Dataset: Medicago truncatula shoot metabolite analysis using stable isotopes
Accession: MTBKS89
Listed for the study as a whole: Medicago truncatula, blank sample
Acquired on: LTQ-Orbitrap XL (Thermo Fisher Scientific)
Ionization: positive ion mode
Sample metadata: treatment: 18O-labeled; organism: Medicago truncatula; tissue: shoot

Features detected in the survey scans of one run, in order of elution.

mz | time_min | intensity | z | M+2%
130.086 | 5.09 | 2.9e5 | 1 | -
167.013 | 5.09 | 2.7e5 | 1 | -
158.003 | 5.09 | 1.6e5 | - | -
102.034 | 5.09 | 1.1e5 | - | -
115.050 | 5.15 | 3.8e5 | 1 | 59
116.071 | 5.15 | 2.9e5 | 1 | 9
324.247 | 5.15 | 2.8e5 | 1 | -
102.055 | 5.15 | 2.2e5 | - | -
103.050 | 5.15 | 2.1e5 | - | -
113.133 | 5.15 | 2.0e5 | 1 | -
110.009 | 5.15 | 1.9e5 | 1 | 14
116.047 | 5.15 | 1.5e5 | - | -
119.107 | 5.15 | 1.3e5 | - | -
297.228 | 5.15 | 1.1e5 | 1 | 28
154.159 | 5.15 | 1.1e5 | 1 | -
114.103 | 5.17 | 5.3e5 | - | -
163.133 | 5.17 | 3.6e5 | 1 | -
391.285 | 5.17 | 3.6e5 | 1 | 3
115.087 | 5.17 | 2.9e5 | 1 | 4
195.088 | 5.17 | 2.3e5 | 1 | -
186.956 | 5.17 | 1.2e5 | - | -
309.166 | 5.17 | 1.1e5 | - | -
127.123 | 5.20 | 1.6e5 | 1 | -
179.070 | 5.20 | 1.5e5 | 1 | -
171.149 | 5.20 | 1.4e5 | 1 | -
147.115 | 5.20 | 1.1e5 | - | -
130.086 | 5.22 | 5.3e5 | - | -
261.251 | 5.25 | 4.2e5 | 1 | -
125.986 | 5.25 | 3.5e5 | 1 | -
131.123 | 5.25 | 1.3e5 | - | -
131.134 | 5.25 | 1.2e5 | - | -
153.111 | 5.27 | 6.2e5 | 1 | -
106.951 | 5.27 | 5.8e5 | - | -
132.126 | 5.27 | 2.8e5 | - | -
185.115 | 5.27 | 1.5e5 | - | -
169.095 | 5.27 | 1.1e5 | - | -
124.037 | 5.30 | 2.3e5 | - | -
186.056 | 5.30 | 1.4e5 | - | -
207.051 | 5.30 | 1.4e5 | - | -
158.964 | 5.30 | 1.3e5 | - | -
305.060 | 5.30 | 1.2e5 | - | -
226.952 | 5.30 | 1.1e5 | - | -
178.059 | 5.33 | 2.0e5 | - | -
321.034 | 5.33 | 1.5e5 | - | -
462.862 | 5.33 | 1.5e5 | - | -
131.133 | 5.33 | 1.4e5 | - | -
310.913 | 5.33 | 1.4e5 | - | -
131.126 | 5.33 | 1.3e5 | - | -
421.967 | 5.33 | 1.2e5 | - | -
284.002 | 5.33 | 1.1e5 | - | -
242.926 | 5.35 | 5.6e5 | - | -
326.887 | 5.35 | 5.5e5 | 1 | 15
562.798 | 5.35 | 4.5e5 | 1 | 25
478.836 | 5.35 | 3.7e5 | - | -
394.875 | 5.35 | 3.2e5 | - | -
216.015 | 5.35 | 3.0e5 | - | -
714.747 | 5.35 | 2.3e5 | - | -
798.709 | 5.35 | 2.2e5 | - | -
630.786 | 5.35 | 2.2e5 | - | -
546.824 | 5.35 | 1.9e5 | - | -
367.964 | 5.35 | 1.8e5 | - | -
866.696 | 5.35 | 1.4e5 | - | -
782.735 | 5.35 | 1.3e5 | - | -
950.658 | 5.35 | 1.3e5 | - | -
698.773 | 5.35 | 1.1e5 | - | -
131.125 | 5.35 | 1.1e5 | - | -
646.760 | 5.38 | 4.0e5 | - | -
882.670 | 5.38 | 1.9e5 | 1 | -
412.847 | 5.38 | 1.7e5 | - | -
966.632 | 5.38 | 1.7e5 | - | -
108.949 | 5.38 | 1.7e5 | - | -
732.719 | 5.38 | 1.5e5 | - | -
201.089 | 5.40 | 3.8e5 | - | -
264.856 | 5.40 | 1.7e5 | - | -
668.690 | 5.40 | 1.5e5 | - | -
174.938 | 5.43 | 5.1e5 | - | -
212.843 | 5.43 | 4.3e5 | - | -
364.792 | 5.43 | 3.7e5 | - | -
448.753 | 5.43 | 2.8e5 | - | -
280.830 | 5.43 | 2.7e5 | - | -
296.804 | 5.43 | 2.7e5 | - | -
196.869 | 5.43 | 2.6e5 | - | -
432.779 | 5.43 | 2.6e5 | - | -
516.741 | 5.43 | 2.5e5 | - | -
380.766 | 5.43 | 2.3e5 | - | -
600.703 | 5.43 | 2.3e5 | - | -
348.818 | 5.43 | 2.2e5 | - | -
532.715 | 5.43 | 2.0e5 | - | -
684.664 | 5.43 | 1.7e5 | - | -
584.728 | 5.43 | 1.6e5 | - | -
500.767 | 5.43 | 1.5e5 | - | -
416.805 | 5.43 | 1.5e5 | - | -
752.652 | 5.43 | 1.2e5 | - | -
616.676 | 5.43 | 1.2e5 | - | -
464.727 | 5.43 | 1.1e5 | - | -
836.613 | 5.43 | 1.1e5 | - | -
816.681 | 5.45 | 1.8e5 | - | -
730.721 | 5.48 | 3.9e5 | 1 | -
898.644 | 5.48 | 3.6e5 | 1 | 52
648.757 | 5.48 | 1.4e5 | - | -
451.925 | 5.48 | 1.3e5 | - | -
1050.593 | 5.48 | 1.3e5 | - | -
603.875 | 5.48 | 1.1e5 | - | -
968.629 | 5.48 | 1.1e5 | - | -
746.695 | 5.50 | 6.8e5 | 1 | 49
814.683 | 5.50 | 3.8e5 | - | -
998.580 | 5.50 | 3.7e5 | 1 | 69
580.770 | 5.50 | 3.1e5 | - | -
982.606 | 5.50 | 2.8e5 | 1 | 60
1066.567 | 5.50 | 2.1e5 | 1 | 71
1084.539 | 5.50 | 1.9e5 | - | -
713.700 | 5.50 | 1.6e5 | 1 | -
797.662 | 5.50 | 1.4e5 | 1 | -
923.604 | 5.50 | 1.4e5 | 1 | -
965.585 | 5.50 | 1.3e5 | 1 | -
957.598 | 5.50 | 1.3e5 | - | -
755.681 | 5.50 | 1.3e5 | 1 | -
881.624 | 5.50 | 1.2e5 | 1 | -
1150.529 | 5.50 | 1.1e5 | - | -
873.637 | 5.50 | 1.1e5 | 1 | -
830.657 | 5.53 | 7.1e5 | 1 | 51
914.618 | 5.53 | 5.0e5 | 1 | 67
260.898 | 5.53 | 2.8e5 | - | -
429.241 | 5.53 | 2.5e5 | 1 | -
1082.541 | 5.53 | 2.2e5 | - | -
805.649 | 5.53 | 1.8e5 | 1 | -
353.979 | 5.53 | 1.5e5 | - | -
804.650 | 5.53 | 1.4e5 | - | -
446.793 | 5.53 | 1.4e5 | - | -
839.643 | 5.53 | 1.3e5 | 1 | -
721.688 | 5.53 | 1.3e5 | 1 | -
838.643 | 5.53 | 1.3e5 | - | -
796.663 | 5.53 | 1.2e5 | - | -
880.624 | 5.53 | 1.2e5 | - | -
598.742 | 5.53 | 1.2e5 | - | -
871.733 | 5.53 | 1.1e5 | - | -
712.701 | 5.53 | 1.1e5 | - | -
930.592 | 5.55 | 5.2e5 | 1 | 85
946.566 | 5.55 | 4.1e5 | 1 | 68
1014.554 | 5.55 | 3.8e5 | 1 | 99
1030.527 | 5.55 | 2.5e5 | - | -
619.849 | 5.55 | 2.3e5 | - | -
1032.526 | 5.55 | 2.3e5 | - | -
1100.513 | 5.55 | 2.2e5 | - | -
897.598 | 5.55 | 2.1e5 | 1 | -
1098.515 | 5.55 | 1.9e5 | - | -
530.755 | 5.55 | 1.9e5 | - | -
729.674 | 5.55 | 1.8e5 | 1 | -
535.887 | 5.55 | 1.7e5 | - | -
855.616 | 5.55 | 1.7e5 | 1 | -
698.677 | 5.55 | 1.7e5 | - | -
813.636 | 5.55 | 1.7e5 | - | -
369.953 | 5.55 | 1.6e5 | - | -
812.637 | 5.55 | 1.6e5 | - | -
889.611 | 5.55 | 1.6e5 | 1 | -
771.655 | 5.55 | 1.6e5 | 1 | -
782.639 | 5.55 | 1.5e5 | - | -
854.618 | 5.55 | 1.5e5 | - | -
850.626 | 5.55 | 1.4e5 | - | -
770.656 | 5.55 | 1.4e5 | - | -
686.694 | 5.55 | 1.4e5 | - | -
437.941 | 5.55 | 1.4e5 | - | -
703.810 | 5.55 | 1.3e5 | - | -
720.688 | 5.55 | 1.3e5 | - | -
728.675 | 5.55 | 1.3e5 | - | -
766.665 | 5.55 | 1.3e5 | - | -
866.600 | 5.55 | 1.2e5 | - | -
362.831 | 5.55 | 1.2e5 | - | -
1018.550 | 5.55 | 1.2e5 | - | -
210.882 | 5.55 | 1.2e5 | - | -
787.772 | 5.55 | 1.2e5 | - | -
605.864 | 5.55 | 1.2e5 | - | -
934.588 | 5.55 | 1.2e5 | - | -
1114.489 | 5.55 | 1.2e5 | - | -
820.624 | 5.55 | 1.2e5 | - | -
1168.501 | 5.55 | 1.1e5 | - | -
142.009 | 5.55 | 1.1e5 | - | -
521.903 | 5.55 | 1.1e5 | - | -
862.604 | 5.57 | 6.3e5 | 1 | 83
710.655 | 5.57 | 6.1e5 | - | -
628.692 | 5.57 | 4.6e5 | - | -
794.617 | 5.57 | 4.4e5 | - | -
712.653 | 5.57 | 3.8e5 | - | -
294.844 | 5.57 | 3.4e5 | - | -
383.938 | 5.57 | 3.3e5 | - | -
635.823 | 5.57 | 3.2e5 | - | -
546.728 | 5.57 | 2.9e5 | - | -
551.861 | 5.57 | 2.7e5 | - | -
796.615 | 5.57 | 2.7e5 | - | -
467.900 | 5.57 | 2.6e5 | - | -
878.578 | 5.57 | 2.5e5 | - | -
299.976 | 5.57 | 2.5e5 | - | -
285.992 | 5.57 | 2.0e5 | - | -
880.576 | 5.57 | 2.0e5 | - | -
462.767 | 5.57 | 2.0e5 | - | -
637.821 | 5.57 | 1.8e5 | - | -
719.784 | 5.57 | 1.8e5 | - | -
168.930 | 5.57 | 1.7e5 | - | -
614.716 | 5.57 | 1.6e5 | - | -
821.623 | 5.57 | 1.5e5 | - | -
803.746 | 5.57 | 1.4e5 | - | -
553.859 | 5.57 | 1.4e5 | - | -
950.562 | 5.57 | 1.3e5 | - | -
378.805 | 5.57 | 1.2e5 | - | -
735.758 | 5.57 | 1.2e5 | - | -
537.877 | 5.57 | 1.2e5 | - | -
714.651 | 5.57 | 1.1e5 | - | -
209.105 | 5.57 | 1.1e5 | - | -
399.912 | 5.60 | 4.7e5 | - | -
651.796 | 5.60 | 3.6e5 | - | -
483.873 | 5.60 | 3.1e5 | - | -
567.835 | 5.60 | 2.8e5 | - | -
401.910 | 5.60 | 1.7e5 | - | -
233.987 | 5.60 | 1.5e5 | - | -
653.794 | 5.60 | 1.5e5 | - | -
485.872 | 5.60 | 1.4e5 | - | -
569.833 | 5.60 | 1.2e5 | - | -
253.010 | 5.62 | 5.2e5 | - | -
110.071 | 5.62 | 1.2e5 | - | -
253.029 | 5.65 | 7.1e5 | - | -
319.018 | 5.65 | 5.7e5 | - | -
351.006 | 5.65 | 2.3e5 | - | -
116.071 | 5.67 | 6.3e5 | - | -
157.109 | 5.67 | 5.9e5 | - | -
130.098 | 5.67 | 5.8e5 | - | -
158.093 | 5.67 | 5.7e5 | - | -
577.496 | 5.67 | 1.1e5 | - | -
175.124 | 5.70 | 6.2e5 | - | -
175.113 | 5.70 | 6.2e5 | - | -
173.021 | 5.72 | 1.5e5 | - | -
797.324 | 5.72 | 1.3e5 | - | -
172.020 | 5.74 | 5.0e5 | - | -
106.050 | 5.74 | 4.6e5 | - | -
435.124 | 5.74 | 3.1e5 | - | -
567.177 | 5.74 | 3.0e5 | - | -
614.227 | 5.74 | 3.0e5 | 2 | -
548.200 | 5.77 | 3.4e5 | - | -
1123.464 | 5.77 | 2.7e5 | - | -
680.254 | 5.77 | 2.3e5 | - | -
908.847 | 5.77 | 2.2e5 | - | -
188.622 | 5.77 | 2.1e5 | - | -
577.312 | 5.77 | 1.6e5 | - | -
1040.901 | 5.77 | 1.5e5 | 2 | -
188.652 | 5.77 | 1.2e5 | - | -
915.359 | 5.77 | 1.2e5 | 3 | -
577.227 | 5.77 | 1.2e5 | - | -
157.106 | 5.77 | 1.2e5 | - | -
1013.419 | 5.80 | 6.8e5 | 3 | -
266.111 | 5.80 | 6.6e5 | - | -
1123.965 | 5.80 | 6.4e5 | - | -
1057.938 | 5.80 | 6.2e5 | 2 | -
1058.105 | 5.80 | 5.5e5 | 3 | -
1101.789 | 5.80 | 4.3e5 | 3 | -
265.120 | 5.80 | 3.8e5 | - | -
974.372 | 5.80 | 3.3e5 | 2 | -
958.042 | 5.80 | 3.1e5 | 1 | -
1189.824 | 5.80 | 3.1e5 | - | -
200.235 | 5.80 | 3.0e5 | - | -
1002.728 | 5.80 | 2.9e5 | - | -
971.405 | 5.80 | 2.6e5 | - | -
577.059 | 5.80 | 2.4e5 | - | -
1234.845 | 5.80 | 2.4e5 | - | -
188.625 | 5.80 | 2.1e5 | - | -
188.618 | 5.80 | 2.1e5 | - | -
188.633 | 5.80 | 2.1e5 | - | -
188.630 | 5.80 | 2.1e5 | - | -
137.069 | 5.80 | 2.0e5 | - | -
188.637 | 5.80 | 1.9e5 | - | -
188.611 | 5.80 | 1.9e5 | - | -
188.614 | 5.80 | 1.9e5 | - | -
188.641 | 5.80 | 1.8e5 | - | -
265.126 | 5.80 | 1.8e5 | - | -
188.644 | 5.80 | 1.7e5 | - | -
1146.809 | 5.80 | 1.7e5 | - | -
188.603 | 5.80 | 1.5e5 | - | -
800.938 | 5.80 | 1.5e5 | - | -
188.607 | 5.80 | 1.5e5 | - | -
188.648 | 5.80 | 1.4e5 | - | -
132.705 | 5.80 | 1.3e5 | - | -
473.128 | 5.80 | 1.2e5 | - | -
188.599 | 5.80 | 1.2e5 | - | -
659.609 | 5.80 | 1.1e5 | - | -
458.063 | 5.80 | 1.0e5 | - | -
825.988 | 5.82 | 3.9e5 | 3 | -
870.007 | 5.82 | 3.7e5 | 3 | -
914.024 | 5.82 | 3.5e5 | 3 | -
133.035 | 5.82 | 2.9e5 | - | -
1002.059 | 5.82 | 2.9e5 | 1 | -
958.376 | 5.82 | 2.6e5 | 3 | -
133.091 | 5.82 | 2.3e5 | - | -
133.036 | 5.82 | 2.3e5 | - | -
1046.077 | 5.82 | 2.2e5 | 3 | -
782.304 | 5.82 | 2.1e5 | - | -
133.030 | 5.82 | 2.0e5 | - | -
577.101 | 5.82 | 2.0e5 | - | -
661.253 | 5.82 | 1.9e5 | - | -
577.138 | 5.82 | 1.5e5 | - | -
199.335 | 5.82 | 1.2e5 | - | -
710.264 | 5.85 | 6.3e5 | 2 | -
908.345 | 5.85 | 5.8e5 | 1 | -
150.076 | 5.85 | 5.3e5 | - | -
776.291 | 5.85 | 5.1e5 | 2 | -
578.712 | 5.85 | 5.0e5 | 2 | -
842.318 | 5.85 | 5.0e5 | 1 | -
164.092 | 5.85 | 3.0e5 | - | -
842.821 | 5.85 | 2.3e5 | 2 | -
512.184 | 5.85 | 2.1e5 | - | -
416.142 | 5.85 | 1.7e5 | - | -
1040.398 | 5.85 | 1.6e5 | 1 | -
693.226 | 5.87 | 5.3e5 | - | -
115.050 | 5.87 | 4.4e5 | - | -
891.306 | 5.87 | 4.2e5 | - | -
435.115 | 5.87 | 3.2e5 | - | -
957.333 | 5.87 | 1.8e5 | - | -
285.120 | 5.87 | 1.4e5 | - | -
627.701 | 5.87 | 1.4e5 | - | -
561.172 | 5.87 | 1.2e5 | - | -
265.108 | 5.90 | 7.1e5 | - | -
593.122 | 5.90 | 4.8e5 | 1 | 13
363.092 | 5.90 | 4.6e5 | - | -
379.112 | 5.90 | 4.0e5 | - | -
148.074 | 5.90 | 3.4e5 | - | -
585.218 | 5.90 | 3.3e5 | 1 | -
857.230 | 5.90 | 2.9e5 | - | -
133.069 | 5.90 | 2.9e5 | - | -
651.245 | 5.90 | 2.9e5 | - | -
725.176 | 5.90 | 2.8e5 | - | -
411.184 | 5.90 | 2.6e5 | - | -
536.230 | 5.90 | 2.4e5 | 2 | -
461.069 | 5.90 | 2.3e5 | - | -
634.207 | 5.90 | 2.3e5 | 1 | -
509.161 | 5.90 | 2.2e5 | - | -
700.234 | 5.90 | 2.1e5 | 2 | -
133.561 | 5.90 | 2.0e5 | - | -
766.260 | 5.90 | 2.0e5 | - | -
693.727 | 5.90 | 1.7e5 | - | -
871.246 | 5.90 | 1.6e5 | - | -
717.272 | 5.90 | 1.6e5 | - | -
101.071 | 5.90 | 1.4e5 | - | -
140.082 | 5.90 | 1.3e5 | - | -
577.255 | 5.90 | 1.2e5 | - | -
393.091 | 5.90 | 1.2e5 | - | -
683.195 | 5.90 | 1.2e5 | - | -
955.208 | 5.90 | 1.1e5 | - | -
749.222 | 5.90 | 1.0e5 | - | -
293.146 | 5.92 | 5.7e5 | - | -
185.032 | 5.92 | 4.5e5 | - | -
641.215 | 5.92 | 2.8e5 | - | -
265.103 | 5.92 | 2.2e5 | - | -
607.138 | 5.92 | 1.8e5 | - | -
773.269 | 5.92 | 1.5e5 | - | -
377.107 | 5.92 | 1.4e5 | - | -
475.084 | 5.92 | 1.3e5 | - | -
739.192 | 5.92 | 1.3e5 | - | -
295.114 | 5.94 | 2.4e5 | - | -
248.088 | 5.94 | 2.3e5 | - | -
427.165 | 5.94 | 2.2e5 | - | -
403.156 | 5.94 | 2.0e5 | - | -
330.143 | 5.94 | 1.5e5 | - | -
321.188 | 5.94 | 1.3e5 | - | -
303.061 | 5.94 | 1.2e5 | - | -
169.059 | 5.94 | 1.1e5 | - | -
414.104 | 5.94 | 1.0e5 | - | -
316.127 | 5.96 | 3.6e5 | - | -
291.130 | 5.96 | 3.0e5 | - | -
222.029 | 5.96 | 2.2e5 | - | -
401.039 | 5.96 | 1.6e5 | - | -
299.118 | 5.99 | 3.0e5 | - | -
122.070 | 5.99 | 2.0e5 | - | -
331.150 | 6.01 | 4.1e5 | 1 | -
266.160 | 6.01 | 4.0e5 | - | -
190.138 | 6.01 | 3.1e5 | 1 | -
134.070 | 6.01 | 1.9e5 | - | -
265.097 | 6.01 | 1.8e5 | - | -
235.093 | 6.01 | 1.3e5 | - | -
121.069 | 6.01 | 1.2e5 | - | -
265.136 | 6.01 | 1.1e5 | - | -
177.087 | 6.03 | 5.1e5 | - | -
637.231 | 6.03 | 1.8e5 | 1 | -
252.144 | 6.03 | 1.7e5 | - | -
245.104 | 6.03 | 1.5e5 | - | -
651.210 | 6.03 | 1.3e5 | - | -
178.082 | 6.03 | 1.2e5 | - | -
489.157 | 6.03 | 1.1e5 | - | -
475.178 | 6.05 | 6.6e5 | 1 | 13
273.120 | 6.05 | 4.5e5 | 1 | -
116.071 | 6.05 | 2.9e5 | - | -
265.092 | 6.05 | 2.8e5 | - | -
252.108 | 6.05 | 2.7e5 | - | -
343.135 | 6.05 | 2.5e5 | - | -
249.037 | 6.05 | 2.0e5 | - | -
175.060 | 6.05 | 1.9e5 | - | -
263.088 | 6.05 | 1.7e5 | - | -
238.049 | 6.05 | 1.3e5 | - | -
258.110 | 6.08 | 6.6e5 | - | -
135.085 | 6.08 | 4.0e5 | - | -
490.177 | 6.08 | 3.1e5 | - | -
381.080 | 6.08 | 2.5e5 | - | -
266.135 | 6.08 | 2.3e5 | - | -
191.066 | 6.08 | 1.8e5 | - | -
